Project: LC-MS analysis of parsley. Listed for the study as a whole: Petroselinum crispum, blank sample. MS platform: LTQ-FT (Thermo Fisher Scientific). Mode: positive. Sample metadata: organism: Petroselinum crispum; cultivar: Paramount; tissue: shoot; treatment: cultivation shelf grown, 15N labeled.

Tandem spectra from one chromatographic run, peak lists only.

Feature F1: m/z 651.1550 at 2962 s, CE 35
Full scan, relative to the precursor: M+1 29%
mz,intensity
271.0927,100
433.2311,5
519.1415,55
565.1110,5

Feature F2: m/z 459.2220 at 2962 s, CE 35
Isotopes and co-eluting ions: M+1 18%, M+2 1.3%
mz,intensity
133.1175,5
135.1577,14
175.0541,29
193.1330,37
211.1505,100
423.2252,18
441.0712,18

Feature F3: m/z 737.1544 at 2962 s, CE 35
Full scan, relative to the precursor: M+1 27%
mz,intensity
271.0738,100
433.0926,5
489.2326,4
519.2198,53
651.2017,11

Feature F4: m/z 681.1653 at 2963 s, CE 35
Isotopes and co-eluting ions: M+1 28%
mz,intensity
286.1253,9
301.1588,100
463.2228,5
549.1627,51
595.1575,4

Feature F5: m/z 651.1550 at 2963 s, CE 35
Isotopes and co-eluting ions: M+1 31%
mz,intensity
271.0839,100
433.0817,6
519.1894,63
565.0941,5

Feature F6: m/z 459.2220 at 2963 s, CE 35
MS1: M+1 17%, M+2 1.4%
mz,intensity
133.0050,5
135.1287,14
175.0664,26
193.0070,36
211.1573,100
423.2758,15
441.1922,16

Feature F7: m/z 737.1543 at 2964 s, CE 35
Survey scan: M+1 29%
mz,intensity
271.0804,100
433.2233,4
489.2439,5
519.1642,53
651.1752,13

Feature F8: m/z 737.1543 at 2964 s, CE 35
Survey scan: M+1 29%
mz,intensity
271.0596,100
272.0772,18
489.1716,5
519.1992,57
520.1862,14
651.1763,13

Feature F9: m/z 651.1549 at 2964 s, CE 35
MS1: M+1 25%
mz,intensity
271.1121,100
433.1954,5
519.1834,60
565.1696,5

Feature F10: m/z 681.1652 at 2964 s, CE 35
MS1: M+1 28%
mz,intensity
286.0948,10
301.1312,100
463.1924,5
549.2112,49
595.1575,4

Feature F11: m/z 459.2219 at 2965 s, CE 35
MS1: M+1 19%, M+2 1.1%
mz,intensity
133.0047,4
135.0444,15
175.1448,27
193.0386,37
211.0850,100
423.1604,18
441.0947,14

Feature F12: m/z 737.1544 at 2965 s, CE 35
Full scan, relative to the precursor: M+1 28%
mz,intensity
271.0791,100
489.2037,5
519.1474,56
651.2648,13

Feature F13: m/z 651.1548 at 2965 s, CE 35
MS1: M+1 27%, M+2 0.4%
mz,intensity
271.0863,100
433.2134,5
519.2269,63
565.1220,4

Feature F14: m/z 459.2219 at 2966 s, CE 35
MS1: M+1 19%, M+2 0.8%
mz,intensity
135.0112,15
175.1523,22
193.0988,39
211.1731,100
423.0780,18
441.0992,15

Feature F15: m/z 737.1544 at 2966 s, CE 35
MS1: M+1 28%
mz,intensity
271.0653,100
272.0518,10
489.1985,6
519.1708,57
520.2004,8
651.1913,12

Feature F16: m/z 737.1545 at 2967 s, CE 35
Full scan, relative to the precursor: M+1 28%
mz,intensity
271.1034,100
489.1660,4
519.1550,50
651.1597,12

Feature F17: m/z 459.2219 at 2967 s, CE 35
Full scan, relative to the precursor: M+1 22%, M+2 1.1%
mz,intensity
135.0611,14
175.1945,30
193.0407,38
211.0733,100
230.8865,4
423.1820,16
441.2125,16

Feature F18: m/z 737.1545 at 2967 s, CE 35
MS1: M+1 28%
mz,intensity
271.1194,100
272.0939,11
489.1964,7
519.1646,55
520.2469,10
651.1942,11

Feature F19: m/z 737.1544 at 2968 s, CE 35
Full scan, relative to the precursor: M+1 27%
mz,intensity
271.0891,100
489.1973,5
519.1508,49
651.2476,10

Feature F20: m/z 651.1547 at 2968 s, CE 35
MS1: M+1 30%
mz,intensity
271.0980,100
433.1613,6
519.1725,59
565.1287,7

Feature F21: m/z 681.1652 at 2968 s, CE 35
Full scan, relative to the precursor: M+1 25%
mz,intensity
286.0952,9
301.1404,100
463.1340,5
549.2466,49
595.2216,5

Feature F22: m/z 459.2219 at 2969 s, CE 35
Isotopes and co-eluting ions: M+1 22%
mz,intensity
135.0408,13
175.0578,27
193.0920,40
211.0539,100
423.0629,18
441.0339,18

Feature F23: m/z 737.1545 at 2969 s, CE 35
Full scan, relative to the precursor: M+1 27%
mz,intensity
271.1046,100
489.2796,4
519.1198,50
651.2381,8

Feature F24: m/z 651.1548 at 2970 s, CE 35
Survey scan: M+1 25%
mz,intensity
271.0591,100
433.2061,4
519.1726,55
565.1823,5

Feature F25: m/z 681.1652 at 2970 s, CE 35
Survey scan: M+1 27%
mz,intensity
286.1347,9
301.1182,100
463.2122,5
549.1464,53
595.2249,4

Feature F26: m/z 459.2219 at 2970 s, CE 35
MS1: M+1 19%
mz,intensity
133.0639,5
135.0759,18
175.1395,28
193.1091,37
211.0554,100
423.1841,20
441.1974,17

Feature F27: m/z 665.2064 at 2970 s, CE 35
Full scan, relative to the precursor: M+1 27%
mz,intensity
271.0686,100
433.1329,59
503.2050,6

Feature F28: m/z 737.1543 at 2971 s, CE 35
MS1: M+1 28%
mz,intensity
271.0962,100
489.1780,6
519.1758,49
605.2881,6
651.2053,8

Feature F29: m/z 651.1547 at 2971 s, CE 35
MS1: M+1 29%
mz,intensity
271.0795,100
433.2023,6
519.1627,61
565.1984,6

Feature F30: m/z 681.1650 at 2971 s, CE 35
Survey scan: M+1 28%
mz,intensity
286.0389,10
301.0957,100
463.1904,5
549.1575,51
595.1025,5

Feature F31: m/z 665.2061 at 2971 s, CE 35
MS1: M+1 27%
mz,intensity
271.0908,100
433.0836,64
503.2768,6

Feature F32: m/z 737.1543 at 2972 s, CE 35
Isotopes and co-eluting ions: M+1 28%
mz,intensity
271.0952,100
272.0825,10
489.1390,5
519.1894,48
520.2482,8
605.1522,10
651.1590,9

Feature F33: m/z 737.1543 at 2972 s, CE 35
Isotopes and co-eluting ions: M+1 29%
mz,intensity
271.0807,100
433.2034,4
489.3088,5
519.1970,43
605.1788,14
651.1292,8

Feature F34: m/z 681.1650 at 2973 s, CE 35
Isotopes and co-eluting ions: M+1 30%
mz,intensity
286.1023,11
301.1112,100
463.2320,6
549.1503,52
595.2398,5

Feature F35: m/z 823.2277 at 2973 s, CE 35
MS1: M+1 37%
mz,intensity
271.0753,67
433.1092,9
519.1664,100
575.3290,8

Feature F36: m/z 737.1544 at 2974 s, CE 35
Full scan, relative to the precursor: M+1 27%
mz,intensity
271.1544,100
489.2321,5
519.1501,41
605.1954,21
651.2696,9

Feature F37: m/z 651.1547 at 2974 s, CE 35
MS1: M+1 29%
mz,intensity
271.0591,100
433.0881,5
519.1517,55
565.1526,4

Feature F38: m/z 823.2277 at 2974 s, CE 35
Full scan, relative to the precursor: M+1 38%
mz,intensity
271.0612,70
433.1257,10
519.1708,100
575.3507,6

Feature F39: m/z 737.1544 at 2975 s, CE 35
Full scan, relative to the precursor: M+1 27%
mz,intensity
271.0822,100
272.1606,11
519.1541,41
520.1458,8
605.1578,25
606.2806,5
651.1442,9

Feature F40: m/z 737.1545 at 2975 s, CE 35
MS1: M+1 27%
mz,intensity
271.0490,100
519.2499,38
605.1678,31
651.1334,8

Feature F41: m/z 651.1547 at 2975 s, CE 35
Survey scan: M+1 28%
mz,intensity
271.1381,100
433.1875,6
519.1520,61
565.1224,5

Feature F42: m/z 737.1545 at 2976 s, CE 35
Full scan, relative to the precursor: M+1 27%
mz,intensity
271.1095,100
272.0981,10
519.1572,37
520.2712,6
605.1601,35
606.2641,6
651.1011,9

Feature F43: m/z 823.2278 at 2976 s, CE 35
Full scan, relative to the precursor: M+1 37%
mz,intensity
271.0625,67
433.1902,8
519.1537,100
575.3082,7

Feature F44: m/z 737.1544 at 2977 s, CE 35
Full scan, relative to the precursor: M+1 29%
mz,intensity
271.0659,100
519.2275,37
605.1726,40
651.1561,9

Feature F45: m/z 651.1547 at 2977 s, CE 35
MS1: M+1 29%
mz,intensity
271.0913,100
433.1256,6
519.1480,62
565.1993,6

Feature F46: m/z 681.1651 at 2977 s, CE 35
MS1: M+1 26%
mz,intensity
286.0844,10
301.1139,100
549.1782,55
595.1427,5

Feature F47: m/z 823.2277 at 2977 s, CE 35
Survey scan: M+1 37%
mz,intensity
271.0923,63
433.1930,8
519.1619,100
575.3160,7

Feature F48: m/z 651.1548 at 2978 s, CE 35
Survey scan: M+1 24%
mz,intensity
271.0530,100
433.2158,5
519.1770,63
565.1498,5

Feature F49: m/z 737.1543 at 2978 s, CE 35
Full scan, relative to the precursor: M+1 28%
mz,intensity
271.1181,100
272.0846,11
519.1438,32
520.2535,6
605.1545,50
606.2505,9
651.1403,8

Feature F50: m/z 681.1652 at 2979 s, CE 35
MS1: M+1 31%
mz,intensity
286.1743,10
301.0900,100
549.2571,50
595.1307,5

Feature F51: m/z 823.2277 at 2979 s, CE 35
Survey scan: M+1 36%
mz,intensity
271.0540,66
433.1984,9
519.1716,100
575.3796,8
